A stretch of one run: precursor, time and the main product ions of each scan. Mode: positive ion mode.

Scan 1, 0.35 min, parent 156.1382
78.9963=0.09,97.0067=0.19,103.9965=0.15,106.9910=0.12,115.9694=0.08,124.9720=0.10,125.0018=0.15,133.9796=0.55,134.9407=0.12,142.9840=1.00

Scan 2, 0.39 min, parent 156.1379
78.9978=0.15,97.0072=0.30,103.9965=0.17,106.9931=0.17,124.9743=0.13,125.0021=0.12,133.9787=0.62,134.9409=0.12,142.9849=1.00,152.9513=0.12

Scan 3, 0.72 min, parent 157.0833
78.9984=0.15,97.0082=0.33,103.9952=0.08,106.9921=0.20,124.9740=0.16,125.0021=0.20,133.9798=0.47,142.9839=1.00,143.9863=0.15,152.9516=0.09

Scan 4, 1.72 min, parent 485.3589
102.0908=0.30,302.1977=0.16,350.8733=0.17,368.8869=0.66,410.8429=0.15,428.8539=0.91,429.8558=0.14,446.8645=1.00,464.8739=0.17,485.3550=0.52

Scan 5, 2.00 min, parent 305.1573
230.9328=0.05,248.9396=0.08,260.9139=0.12,261.9149=0.10,263.9063=0.17,267.9135=0.06,269.9252=0.16,278.9059=0.06,282.9120=0.08,305.1556=1.00

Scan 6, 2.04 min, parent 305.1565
260.9187=0.19,263.9054=0.17,266.9526=0.05,269.9243=0.25,270.9230=0.07,272.8900=0.06,305.1557=1.00

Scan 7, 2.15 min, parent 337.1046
269.9185=0.12,276.9062=0.30,290.8984=0.14,294.9175=1.00,295.9164=0.14,299.9008=0.15,308.9054=0.31,312.9280=0.81,314.9252=0.13,337.1029=0.24

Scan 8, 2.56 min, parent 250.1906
102.0931=0.17,116.1070=0.12,172.9688=0.09,174.9820=0.10,191.9389=0.07,198.9327=0.08,200.9466=0.24,212.9409=0.06,216.9398=0.17,234.9510=1.00

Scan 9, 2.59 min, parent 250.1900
102.0908=0.06,116.1081=0.10,174.9830=0.07,184.9685=0.07,191.9387=0.10,200.9460=0.28,209.9499=0.09,216.9404=0.22,234.9515=1.00,235.9464=0.07

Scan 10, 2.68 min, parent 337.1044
276.9074=0.21,278.9081=0.13,290.8997=0.13,294.9165=1.00,295.9203=0.14,297.8951=0.14,308.9095=0.25,312.9277=0.79,313.9308=0.14,337.1030=0.23

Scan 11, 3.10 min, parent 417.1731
202.1077=0.06,213.0726=0.04,320.8996=0.04,329.8964=0.04,332.8617=0.04,341.8693=0.05,350.8722=0.07,368.8798=0.12,378.8729=0.05,417.1723=1.00

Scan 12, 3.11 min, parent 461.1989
368.8848=0.03,369.8704=0.02,428.8486=0.04,459.1248=0.02,459.1831=0.28,461.1989=1.00

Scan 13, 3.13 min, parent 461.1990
102.0928=0.04,290.9026=0.04,350.8707=0.04,368.8846=0.09,386.8888=0.03,428.8501=0.09,446.8660=0.08,459.1833=0.42,461.1987=1.00

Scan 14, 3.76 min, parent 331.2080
145.0509=0.06,260.9153=0.06,261.9236=0.05,269.9182=0.06,290.8932=0.07,292.9069=0.05,299.9007=0.11,308.9142=0.09,329.1908=0.12,331.2104=1.00

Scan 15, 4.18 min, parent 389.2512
202.1078=0.07,299.9033=0.05,300.8959=0.04,318.9045=0.10,336.9131=0.17,346.8947=0.06,354.9271=0.05,364.9072=0.10,370.8837=0.04,389.2509=1.00

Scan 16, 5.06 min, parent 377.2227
290.8965=0.08,308.9103=0.11,327.8840=0.05,329.8940=0.05,331.2108=0.04,375.1816=0.04,375.2104=0.05,377.2198=1.00

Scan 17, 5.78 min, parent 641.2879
119.0852=0.38,166.0390=0.23,175.0433=0.22,233.0751=0.68,242.0806=0.16,300.1116=1.00,367.1488=0.46,367.6512=0.25,434.1855=0.14,471.1715=0.08

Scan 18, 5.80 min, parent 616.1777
498.1495=0.01,555.1671=0.02,556.1688=0.01,557.1642=0.34,558.1668=0.13,559.1708=0.02,614.1802=0.07,616.1776=1.00

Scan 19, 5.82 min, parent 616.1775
498.1480=0.02,555.1689=0.02,556.1697=0.01,557.1639=0.33,558.1660=0.13,559.1682=0.03,614.1826=0.07,616.1771=1.00

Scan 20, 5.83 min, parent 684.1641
521.1405=0.54,522.1456=0.23,579.1452=0.10,594.1693=0.47,595.1702=0.18,612.1777=0.11,654.1757=0.10,656.1701=1.00,657.1710=0.48,658.1783=0.10

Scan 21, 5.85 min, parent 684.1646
521.1421=0.53,522.1483=0.17,539.1541=0.08,594.1705=0.44,595.1747=0.23,612.1788=0.09,654.1733=0.08,656.1685=1.00,657.1747=0.38,658.1757=0.09

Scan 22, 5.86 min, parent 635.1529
557.1630=0.14,604.1458=0.07,614.1849=0.08,616.1755=1.00,617.1830=0.38,618.1857=0.10,624.1785=0.04,632.1750=0.08,633.1790=0.17,635.1567=0.04

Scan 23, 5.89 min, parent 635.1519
184.0726=0.05,555.1729=0.05,557.1597=0.09,573.1509=0.09,614.1808=0.05,616.1769=1.00,617.1799=0.25,618.1764=0.15,632.1699=0.08,633.1787=0.19

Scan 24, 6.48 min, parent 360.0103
184.0722=0.09,256.2371=0.05,262.9130=0.08,306.9035=0.05,357.2619=1.00,358.2643=0.24

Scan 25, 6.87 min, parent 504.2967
102.0912=0.12,164.0076=0.02,283.2632=1.00,284.2669=0.24,285.2709=0.02,341.3051=0.04,380.3148=0.05,381.3143=0.02,473.2014=0.03,504.2945=0.22

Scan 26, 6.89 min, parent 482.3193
244.0827=0.03,275.1520=0.03,283.2628=1.00,284.2676=0.18,285.2754=0.03,310.3099=0.03,339.2906=0.02,341.3057=0.31,342.3085=0.09,482.3163=0.04

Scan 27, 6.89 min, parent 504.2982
102.0913=0.07,120.9663=0.04,164.0105=0.03,283.2627=1.00,284.2664=0.17,341.3031=0.09,380.3119=0.05,461.2654=0.05,473.1982=0.06,504.2988=0.21

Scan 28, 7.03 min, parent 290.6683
86.0982=0.18,104.1059=0.35,112.9925=0.24,125.0002=0.18,131.0024=0.16,149.0124=0.20,172.9502=0.20,184.0719=1.00,190.9614=0.23,216.9766=0.25

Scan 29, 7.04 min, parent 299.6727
104.1073=0.51,112.9908=0.28,131.0013=0.26,136.9304=0.38,154.9413=0.39,172.9516=0.40,184.0724=1.00,190.9619=0.44,216.9776=0.31,228.9771=0.34

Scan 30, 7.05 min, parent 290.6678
104.1077=0.53,124.9993=0.21,131.0009=0.21,154.9429=0.38,180.9581=0.21,184.0737=1.00,190.9631=0.25,198.9668=0.28,216.9794=0.26,228.9781=0.19

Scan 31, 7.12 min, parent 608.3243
104.1066=0.29,184.0726=0.15,465.2264=0.05,477.2282=0.06,503.2426=0.05,506.2903=0.13,562.3171=0.07,605.4239=1.00,606.4260=0.34,608.3215=0.15

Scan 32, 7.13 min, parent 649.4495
104.1068=0.01,184.0726=0.24,185.0764=0.02,341.3099=0.01,478.3330=0.01,618.1638=0.01,646.4051=0.01,647.2054=0.03,647.7021=0.03,649.4505=1.00

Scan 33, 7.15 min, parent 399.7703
86.0975=0.14,124.9997=0.15,163.0153=0.26,283.2641=0.26,313.2052=0.23,331.2165=0.40,337.2045=0.48,339.2202=1.00,340.2219=0.16,357.2335=0.30

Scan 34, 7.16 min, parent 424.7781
85.0283=0.18,86.0971=0.23,163.0147=0.33,184.0728=0.19,216.9780=0.14,343.1942=1.00,344.1981=0.17,361.2066=0.56,362.2111=0.19,371.2260=0.23

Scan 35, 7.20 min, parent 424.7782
86.0968=0.23,124.9994=0.25,163.0135=0.28,184.0726=0.17,331.2159=0.13,343.1950=1.00,344.1988=0.28,361.2061=0.55,362.2063=0.21,371.2258=0.31

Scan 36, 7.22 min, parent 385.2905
184.0704=0.04,216.9774=0.07,283.2631=0.99,284.2640=0.27,313.2058=0.08,324.3246=0.05,331.2158=0.18,332.2118=0.05,369.2080=0.08,385.2924=1.00

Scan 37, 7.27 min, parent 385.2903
124.9993=0.03,198.9692=0.04,216.9783=0.04,264.2697=0.05,283.2625=0.18,284.2656=0.04,313.2056=0.09,331.2161=0.11,332.2187=0.03,385.2924=1.00

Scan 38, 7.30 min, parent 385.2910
163.0135=0.03,184.0748=0.03,198.9681=0.02,216.9799=0.03,283.2652=0.09,284.2611=0.02,295.1936=0.02,313.2044=0.04,331.2148=0.15,385.2924=1.00

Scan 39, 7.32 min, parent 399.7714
86.0966=0.38,124.9995=0.20,163.0159=0.37,313.2048=0.20,321.2093=0.17,331.2154=0.50,337.2044=0.42,339.2208=1.00,340.2202=0.19,357.2312=0.40

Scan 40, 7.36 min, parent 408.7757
86.0975=0.16,125.0011=0.17,163.0158=0.23,184.0707=0.25,313.2070=0.36,331.2147=1.00,332.2196=0.17,337.2054=0.25,339.2182=0.14,363.2201=0.15

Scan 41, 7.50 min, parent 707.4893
184.0725=0.58,185.0753=0.09,311.2945=0.05,368.3544=0.01,478.3296=0.03,504.2658=0.02,704.4238=0.01,705.4693=0.02,707.4944=1.00

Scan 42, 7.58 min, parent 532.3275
102.0917=0.12,311.2946=1.00,312.2980=0.21,313.3002=0.02,408.3438=0.07,532.3294=0.37

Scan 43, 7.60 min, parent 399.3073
124.9991=0.04,163.0153=0.07,184.0739=0.05,321.2094=0.05,331.2142=0.12,337.2026=0.05,339.2203=0.27,340.2256=0.04,357.2301=0.09,399.3085=1.00

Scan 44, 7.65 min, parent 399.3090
163.0164=0.07,184.0722=0.05,311.2930=0.06,313.2072=0.07,321.2089=0.06,331.2150=0.15,339.2222=0.24,340.2265=0.05,357.2301=0.13,399.3078=1.00

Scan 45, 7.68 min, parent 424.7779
86.0980=0.18,124.9987=0.15,163.0155=0.27,184.0743=0.13,311.2954=0.29,343.1935=1.00,344.1971=0.28,361.2043=0.59,362.2089=0.12,371.2261=0.16

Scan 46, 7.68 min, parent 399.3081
124.9992=0.06,163.0165=0.07,311.2943=0.26,313.2047=0.07,331.2153=0.17,337.2060=0.07,339.2199=0.31,340.2241=0.07,357.2306=0.15,399.3080=1.00

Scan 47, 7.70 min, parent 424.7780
86.0967=0.18,124.9993=0.22,163.0162=0.22,184.0729=0.17,311.2937=0.25,343.1938=1.00,344.1971=0.27,361.2050=0.57,362.2121=0.10,371.2249=0.16

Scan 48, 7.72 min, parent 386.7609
86.0951=0.07,163.0156=0.14,180.9561=0.08,184.0730=0.11,216.9754=0.08,264.2655=0.08,313.2020=0.29,331.2147=1.00,332.2178=0.22,349.2223=0.15

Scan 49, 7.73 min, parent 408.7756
86.0972=0.21,163.0153=0.17,184.0732=0.22,295.1915=0.09,313.2054=0.30,331.2153=1.00,332.2208=0.11,337.2034=0.15,349.2242=0.10,363.2197=0.10

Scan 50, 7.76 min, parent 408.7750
86.0968=0.12,124.9983=0.19,163.0145=0.21,184.0722=0.19,311.2964=0.15,313.2048=0.47,331.2151=1.00,332.2202=0.16,337.2031=0.17,349.2251=0.10

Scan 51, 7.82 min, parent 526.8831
184.0724=0.17,313.2043=0.13,331.2156=0.34,339.2209=0.91,340.2225=0.21,357.2303=0.33,419.2542=0.15,478.3296=1.00,479.3322=0.31,504.3475=0.28

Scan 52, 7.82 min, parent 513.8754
86.0957=0.12,295.1924=0.10,313.2060=0.35,314.2099=0.11,331.2142=0.92,332.2192=0.16,349.2251=0.14,385.2802=0.19,478.3292=1.00,479.3342=0.23

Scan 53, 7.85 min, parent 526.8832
184.0732=0.17,311.2942=0.25,313.2036=0.15,331.2143=0.36,339.2214=1.00,340.2235=0.17,357.2294=0.37,478.3290=0.99,479.3330=0.28,504.3453=0.20

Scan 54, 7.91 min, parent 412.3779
86.0976=0.03,184.0723=0.04,311.2943=1.00,312.2986=0.20,331.2166=0.03,337.2041=0.10,339.2163=0.04,367.1944=0.10,368.1945=0.03,412.3796=0.12

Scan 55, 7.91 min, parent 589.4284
184.0728=0.03,343.1935=0.10,344.1945=0.02,361.2056=0.06,362.2104=0.02,426.3176=0.02,478.3306=0.03,506.3612=0.12,507.3631=0.04,589.4289=1.00

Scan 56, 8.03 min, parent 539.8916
86.0967=0.11,313.2050=0.12,321.2104=0.10,331.2157=0.40,339.2200=0.92,340.2242=0.12,357.2302=0.36,478.3290=1.00,479.3323=0.26,504.3439=0.29

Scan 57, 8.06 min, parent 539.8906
313.2033=0.14,321.2093=0.15,331.2167=0.21,339.2209=0.80,357.2299=0.46,358.2342=0.14,478.3297=1.00,479.3337=0.30,497.2776=0.21,504.3451=0.30

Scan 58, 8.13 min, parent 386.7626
86.0947=0.09,124.9992=0.19,163.0148=0.22,184.0721=0.12,198.9679=0.09,295.1926=0.13,313.2048=0.44,331.2148=1.00,332.2159=0.13,349.2225=0.14

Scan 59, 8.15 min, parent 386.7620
124.9973=0.11,163.0162=0.12,184.0747=0.07,198.9667=0.07,295.1943=0.10,313.2055=0.38,331.2149=1.00,332.2172=0.21,333.2148=0.06,349.2237=0.13

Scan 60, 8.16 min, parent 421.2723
86.0966=0.29,124.9996=0.21,155.0099=0.23,163.0159=0.28,331.2141=0.35,339.2200=1.00,340.2212=0.19,343.1946=0.55,357.2292=0.42,361.2032=0.32

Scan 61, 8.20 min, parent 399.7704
86.0966=0.17,124.9993=0.14,163.0161=0.21,184.0723=0.15,313.2051=0.12,321.2119=0.16,331.2155=0.40,339.2206=1.00,340.2231=0.20,357.2311=0.44

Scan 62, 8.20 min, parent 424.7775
86.0968=0.18,124.9993=0.18,163.0146=0.22,184.0727=0.16,331.2163=0.12,343.1946=1.00,344.1990=0.26,361.2052=0.54,362.2065=0.12,371.2218=0.16

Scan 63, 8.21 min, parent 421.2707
86.0969=0.22,125.0015=0.18,163.0147=0.27,331.2156=0.38,339.2193=1.00,340.2239=0.26,343.1937=0.63,357.2303=0.54,361.2054=0.30,419.2560=0.23

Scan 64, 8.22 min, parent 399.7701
86.0965=0.14,125.0000=0.20,163.0147=0.23,184.0737=0.12,313.2031=0.18,321.2099=0.18,331.2154=0.54,339.2202=1.00,340.2238=0.24,357.2304=0.45

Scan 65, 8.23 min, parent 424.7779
86.0960=0.13,124.9997=0.18,163.0142=0.19,184.0720=0.15,331.2187=0.11,343.1947=1.00,344.1971=0.22,361.2044=0.50,362.2089=0.18,371.2239=0.15

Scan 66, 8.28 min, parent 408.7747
86.0970=0.19,163.0150=0.24,184.0728=0.18,311.2937=0.12,313.2041=0.46,314.2083=0.09,331.2150=1.00,332.2181=0.17,339.2180=0.08,349.2295=0.16

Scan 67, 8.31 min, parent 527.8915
163.0153=0.10,321.2099=0.16,331.2168=0.43,339.2207=0.78,340.2236=0.18,357.2296=0.52,478.3295=1.00,479.3313=0.25,504.3449=0.35,505.3476=0.12

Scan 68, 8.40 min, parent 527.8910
313.2039=0.14,321.2109=0.15,331.2160=0.42,339.2200=0.94,340.2238=0.22,357.2298=0.42,478.3300=1.00,479.3296=0.30,504.3462=0.30,505.3499=0.13

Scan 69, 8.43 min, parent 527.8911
313.2059=0.26,331.2160=0.62,339.2211=0.79,340.2236=0.18,357.2315=0.35,358.2355=0.13,478.3311=1.00,479.3333=0.27,504.3457=0.29,505.3503=0.11

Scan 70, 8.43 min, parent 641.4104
184.0731=0.02,283.2641=0.03,331.2113=0.01,460.8164=0.01,556.3533=0.01,639.2979=0.01,639.3921=0.17,641.4082=1.00

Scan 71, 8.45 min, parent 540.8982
321.2069=0.11,331.2163=0.30,339.2185=0.91,340.2253=0.14,357.2300=0.49,419.2544=0.12,478.3281=1.00,479.3297=0.23,504.3443=0.21,505.3457=0.12

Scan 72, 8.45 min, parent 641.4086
134.0566=0.01,283.2617=0.03,284.2631=0.01,311.2897=0.01,339.2217=0.04,357.2381=0.01,638.3779=0.02,638.6014=0.01,639.3932=0.21,641.4090=1.00

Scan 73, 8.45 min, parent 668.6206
283.2634=1.00,284.2668=0.15,311.2936=0.95,312.2982=0.25,313.2064=0.09,327.2319=0.04,331.2152=0.16,478.3310=0.32,479.3293=0.05,668.6203=0.47

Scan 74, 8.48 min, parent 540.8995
313.2043=0.13,321.2084=0.12,331.2166=0.30,332.2194=0.09,339.2200=1.00,340.2242=0.25,357.2304=0.38,478.3292=0.84,479.3338=0.27,504.3467=0.30

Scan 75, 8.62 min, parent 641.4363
184.0742=0.09,283.2610=0.27,284.2668=0.08,322.8722=0.04,638.5000=0.10,639.3912=0.14,639.5107=0.06,641.4282=1.00

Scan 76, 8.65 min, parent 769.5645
146.9805=0.17,184.0731=1.00,185.0757=0.06,478.3347=0.04,599.4974=0.04,707.5007=0.06,723.4902=0.06,756.5531=0.09,757.5561=0.05,766.5717=0.04

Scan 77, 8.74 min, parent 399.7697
86.0963=0.19,124.9995=0.21,163.0150=0.23,313.2036=0.13,321.2131=0.16,331.2140=0.52,339.2188=1.00,340.2259=0.22,357.2287=0.44,358.2343=0.10

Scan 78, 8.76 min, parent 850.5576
146.9803=0.36,184.0739=0.37,577.5167=0.09,599.4989=0.21,600.5002=0.06,723.4930=0.31,724.4926=0.18,782.5659=1.00,783.5731=0.44,784.5734=0.16

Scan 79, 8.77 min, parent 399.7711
86.0969=0.24,125.0007=0.21,163.0156=0.18,313.2072=0.16,321.2098=0.15,331.2161=0.49,332.2184=0.13,339.2209=1.00,340.2206=0.27,357.2292=0.51

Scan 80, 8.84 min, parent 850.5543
146.9809=0.24,184.0717=0.22,577.5195=0.07,599.5004=0.25,600.4970=0.06,723.4939=0.25,724.5007=0.13,782.5659=1.00,783.5697=0.50,784.5740=0.11

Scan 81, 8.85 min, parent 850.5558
146.9807=0.31,184.0712=0.26,577.5167=0.10,599.5010=0.22,600.5074=0.09,723.4974=0.32,724.4930=0.12,782.5694=1.00,783.5701=0.38,784.5663=0.10

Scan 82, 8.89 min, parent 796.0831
86.0954=0.04,146.9812=0.29,184.0728=1.00,185.0750=0.07,599.4992=0.05,749.5106=0.06,756.5512=0.05,782.5706=0.15,783.5730=0.05,792.5914=0.04

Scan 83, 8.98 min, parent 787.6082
146.9814=0.12,184.0728=1.00,185.0764=0.05,578.5235=0.04,600.5057=0.04,601.5081=0.04,725.4998=0.06,783.5704=0.04,784.5756=0.11,787.6017=0.04

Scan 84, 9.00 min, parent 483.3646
85.0282=0.03,464.5174=0.03,480.5493=0.47,481.2617=0.04,481.5555=0.28,483.3647=1.00

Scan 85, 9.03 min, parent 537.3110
339.2200=0.07,478.3333=0.03,534.3066=0.03,535.4575=0.03,537.3090=1.00

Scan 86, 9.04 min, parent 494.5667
90.9782=0.02,184.0719=0.01,242.2865=0.03,270.3144=0.02,492.5531=0.04,494.5657=1.00

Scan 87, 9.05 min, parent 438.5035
184.0745=0.04,186.2187=0.05,214.2524=0.05,438.5040=1.00

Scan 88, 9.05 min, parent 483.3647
85.0294=0.09,367.3559=0.09,480.5490=0.70,481.2624=0.04,481.5527=0.44,483.3661=1.00

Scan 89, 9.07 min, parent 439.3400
214.2545=0.06,437.2375=0.06,439.3386=1.00

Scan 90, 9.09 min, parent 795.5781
146.9820=0.30,184.0728=1.00,577.5217=0.07,599.5014=0.08,611.4670=0.08,613.4783=0.08,625.5142=0.07,723.4990=0.10,782.5692=0.23,783.5737=0.07

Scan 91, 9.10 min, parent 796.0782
146.9815=0.35,184.0727=1.00,599.5013=0.11,611.4642=0.14,613.4789=0.08,723.4909=0.14,735.4528=0.08,737.4705=0.08,782.5657=0.23,783.5699=0.10

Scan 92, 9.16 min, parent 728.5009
125.0013=0.02,146.9826=0.04,184.0727=1.00,311.2918=0.04,669.4561=0.02,725.5209=0.03,726.1671=0.02,728.5001=0.90

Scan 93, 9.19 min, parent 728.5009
146.9817=0.08,184.0728=0.78,339.3242=0.02,523.4766=0.02,545.4573=0.02,669.4454=0.02,725.5077=0.02,725.8433=0.06,726.4863=0.02,728.5002=1.00

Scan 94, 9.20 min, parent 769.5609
86.0956=0.05,146.9817=0.24,184.0727=1.00,563.5464=0.06,577.5195=0.05,599.5002=0.06,709.5129=0.14,710.5219=0.05,723.4940=0.08,756.5499=0.10

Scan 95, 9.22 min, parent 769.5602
146.9818=0.33,184.0723=1.00,551.5021=0.05,563.5416=0.06,599.5026=0.05,709.5134=0.15,710.5159=0.06,723.4938=0.07,756.5551=0.10,757.5543=0.06

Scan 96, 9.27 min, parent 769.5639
146.9806=0.25,184.0727=1.00,563.5428=0.06,599.5048=0.08,697.4794=0.08,709.5181=0.19,710.5178=0.07,723.4908=0.06,756.5511=0.14,757.5560=0.06

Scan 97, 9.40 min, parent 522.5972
184.0738=0.03,481.2766=0.03,520.5764=0.10,522.5988=1.00

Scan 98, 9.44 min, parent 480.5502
464.5193=0.04,480.5522=1.00

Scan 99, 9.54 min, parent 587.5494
587.4329=0.04,587.4891=0.12,587.5479=1.00

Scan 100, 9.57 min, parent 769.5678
86.0984=0.12,146.9806=0.54,184.0717=1.00,599.5053=0.13,627.5348=0.30,709.5170=0.40,710.5217=0.12,723.4955=0.17,756.5515=0.20,766.5084=0.19

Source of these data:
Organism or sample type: Mus musculus
Instrument: impact
Preparation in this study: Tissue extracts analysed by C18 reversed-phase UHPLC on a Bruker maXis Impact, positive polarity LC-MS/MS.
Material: vagina
Treatment: GBS colonization
Method: C18 RP-UHPLC positive maXis Impact
